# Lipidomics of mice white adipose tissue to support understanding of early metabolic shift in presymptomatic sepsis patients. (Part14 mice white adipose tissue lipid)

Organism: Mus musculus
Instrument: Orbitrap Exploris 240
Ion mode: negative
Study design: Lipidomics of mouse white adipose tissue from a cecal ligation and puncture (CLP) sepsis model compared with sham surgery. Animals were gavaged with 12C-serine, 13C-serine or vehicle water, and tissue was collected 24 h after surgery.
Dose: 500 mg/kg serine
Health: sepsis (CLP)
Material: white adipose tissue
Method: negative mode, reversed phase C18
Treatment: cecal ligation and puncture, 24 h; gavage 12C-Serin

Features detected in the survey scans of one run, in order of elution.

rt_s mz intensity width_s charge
311 739.136 1.5e5 4 1
311 756.005 1.4e5 5 1
311 754.008 1.1e5 5 1
311 774.065 1.0e5 5 1
312 671.099 1.3e5 4 1
312 916.006 1.1e5 5 -
313 914.009 9.5e4 6 -
313 257.819 1.7e5 78 -
313 242.898 8.9e4 76 -
314 229.874 1.6e5 80 -
317 840.009 2.5e5 5 1
317 838.011 2.0e5 5 1
317 755.114 9.5e4 3 1
318 829.979 1.2e5 3 -
318 232.764 9.8e4 39 -
319 305.936 1.4e5 35 -
319 201.802 1.2e5 77 -
319 203.087 4.7e5 5 -
319 894.084 2.9e5 6 -
319 225.897 1.9e5 80 -
319 824.544 1.6e5 6 1
319 891.008 1.6e5 5 1
319 817.139 1.1e5 4 -
319 803.122 1.1e5 6 1
319 239.903 1.0e5 79 -
319 946.020 9.5e4 5 -
319 905.049 9.2e4 5 1
320 789.144 3.0e5 5 1
320 876.038 3.0e5 5 1
320 833.035 2.3e5 5 1
320 866.007 2.1e5 4 1
320 831.113 1.9e5 6 1
320 203.074 1.5e5 5 -
320 901.038 1.5e5 5 -
320 902.039 1.5e5 5 1
320 815.141 1.3e5 5 -
320 902.113 1.3e5 6 1
320 802.122 1.2e5 5 -
320 905.978 1.1e5 5 -
320 653.088 1.0e5 5 -
320 928.014 9.9e4 4 1
320 671.099 9.4e4 5 -
321 205.840 6.7e5 78 -
321 816.141 1.1e5 5 -
321 207.976 9.9e4 78 -
321 231.917 1.9e5 77 -
322 502.137 1.6e5 78 -
323 745.550 1.3e5 7 1
323 504.135 1.0e5 77 -
325 207.837 6.3e5 78 -
326 874.051 8.9e4 5 -
327 814.039 7.1e5 6 1
327 812.041 4.9e5 6 1
327 1007.148 2.9e5 5 1
327 1028.049 2.4e5 5 1
327 845.076 1.4e5 6 1
327 818.029 1.3e5 5 1
327 846.155 1.2e5 5 1
327 1018.020 9.7e4 5 1
327 1022.016 9.7e4 5 1
327 842.128 3.0e5 5 1
327 805.104 1.7e5 5 1
327 956.151 1.7e5 5 1
327 804.106 1.7e5 5 -
327 931.130 1.5e5 5 1
327 820.074 1.3e5 7 1
327 929.132 1.3e5 5 1
327 1038.079 1.2e5 5 1
327 297.047 9.3e4 7 -
328 893.155 7.0e5 6 1
328 472.137 2.3e5 5 1
328 803.105 2.0e5 5 -
328 785.179 1.1e5 5 1
329 221.889 1.8e5 77 -
329 884.052 1.3e5 21 1
329 882.051 1.0e5 5 1
329 498.153 1.5e5 5 1
330 239.949 1.9e5 80 -
331 219.892 1.7e5 78 -
332 215.868 4.4e5 78 -
332 217.866 2.9e5 78 -
333 219.845 6.8e5 78 -
333 221.842 4.6e5 79 -
333 255.822 1.7e5 76 -
334 857.132 3.6e5 5 1
334 223.840 9.9e4 77 -
335 888.061 5.2e5 6 1
335 780.116 1.9e5 5 -
335 789.143 1.1e5 6 -
335 779.115 2.3e5 6 -
335 806.135 2.2e5 5 1
335 781.113 2.0e5 6 1
335 857.518 1.5e5 5 1
336 876.038 1.1e5 4 1
337 308.908 1.1e5 80 -
339 299.866 8.9e4 76 -
341 668.247 2.3e5 5 1
341 1018.020 1.4e5 8 1
342 1028.049 4.2e5 6 1
342 1009.124 2.0e5 7 1
342 1020.018 2.0e5 8 1
342 1007.149 9.9e4 9 1
343 893.155 3.5e5 8 1
343 1038.077 1.4e5 7 1
345 261.892 2.2e5 78 -
345 204.974 1.1e5 78 -
345 883.533 8.9e4 7 1
347 829.115 3.2e5 6 1
347 870.001 1.2e5 6 1
347 840.009 5.6e5 6 1
347 838.011 5.0e5 6 1
347 848.040 2.9e5 6 1
347 829.980 1.8e5 5 1
347 827.982 1.4e5 6 1
347 868.003 9.5e4 7 1
348 863.162 9.5e4 6 1
349 944.020 1.1e5 5 1
349 952.051 9.7e4 5 1
353 1028.049 7.2e5 6 1
353 1020.018 3.9e5 6 1
353 1009.124 3.5e5 7 1
353 1018.020 3.4e5 6 1
353 803.105 2.8e5 7 1
353 1038.077 2.4e5 7 1
353 956.151 1.3e5 5 1
353 929.132 1.2e5 7 1
353 1007.148 1.5e5 8 1
354 341.049 2.4e5 80 -
355 778.044 5.7e5 6 1
355 769.148 3.6e5 6 1
355 788.073 2.9e5 6 1
355 770.013 2.7e5 5 1
355 768.016 2.0e5 6 1
355 782.040 2.5e5 6 1
356 494.106 9.8e4 76 -
360 894.084 1.1e5 11 -
360 891.008 9.3e4 5 1
360 866.009 9.3e4 5 1
360 779.115 5.8e5 5 1
360 209.834 2.2e5 77 -
360 493.242 1.7e5 79 -
360 313.968 1.1e5 80 -
361 888.061 3.5e5 6 1
361 806.135 3.4e5 6 1
361 905.978 1.1e5 5 1
361 893.087 1.0e5 10 -
362 273.827 1.0e5 37 -
362 512.166 9.7e4 78 -
363 800.544 5.4e5 9 1
363 263.889 1.4e5 77 -
364 303.939 1.9e5 78 -
365 297.869 9.4e4 76 -
366 229.920 2.7e5 78 -
367 875.100 1.5e5 4 -
367 878.126 1.3e5 4 1
367 817.151 1.2e5 3 -
367 271.921 9.7e4 77 -
367 864.070 5.9e5 4 1
367 845.146 5.8e5 5 1
367 844.013 2.2e5 4 1
367 874.099 1.5e5 5 -
368 846.011 2.9e5 4 1
368 828.562 2.8e5 6 1
368 850.560 2.2e5 10 1
368 880.122 9.4e4 4 -
369 746.168 3.9e5 6 1
369 719.149 3.3e5 5 1
369 824.546 1.2e5 8 -
370 611.133 6.6e5 6 1
370 593.122 3.3e5 5 -
370 982.077 2.8e5 10 1
370 991.189 2.1e5 9 1
370 1002.084 1.6e5 10 -
370 595.121 9.3e4 7 -
370 997.046 4.0e5 11 -
370 960.136 2.0e5 6 -
370 993.112 1.0e5 8 -
371 989.106 2.1e5 8 1
371 921.105 1.9e5 6 1
371 997.160 1.7e5 8 -
371 981.131 1.6e5 9 -
371 1005.093 1.5e5 9 -
371 959.135 1.4e5 6 -
371 974.140 1.4e5 8 1
372 387.097 6.9e5 5 1
372 945.203 6.8e5 5 1
372 225.025 6.0e5 6 -
372 1016.084 5.1e5 8 -
372 981.076 5.1e5 10 -
372 979.076 3.6e5 11 1
372 203.074 3.1e5 7 -
372 1027.115 2.9e5 8 1
372 964.109 2.9e5 9 1
372 923.104 2.5e5 5 1
372 1036.088 2.3e5 6 1
372 902.214 2.2e5 5 -
372 201.071 2.0e5 8 -
372 1003.088 1.6e5 10 -
372 912.195 1.5e5 5 -
372 1010.110 1.5e5 10 -
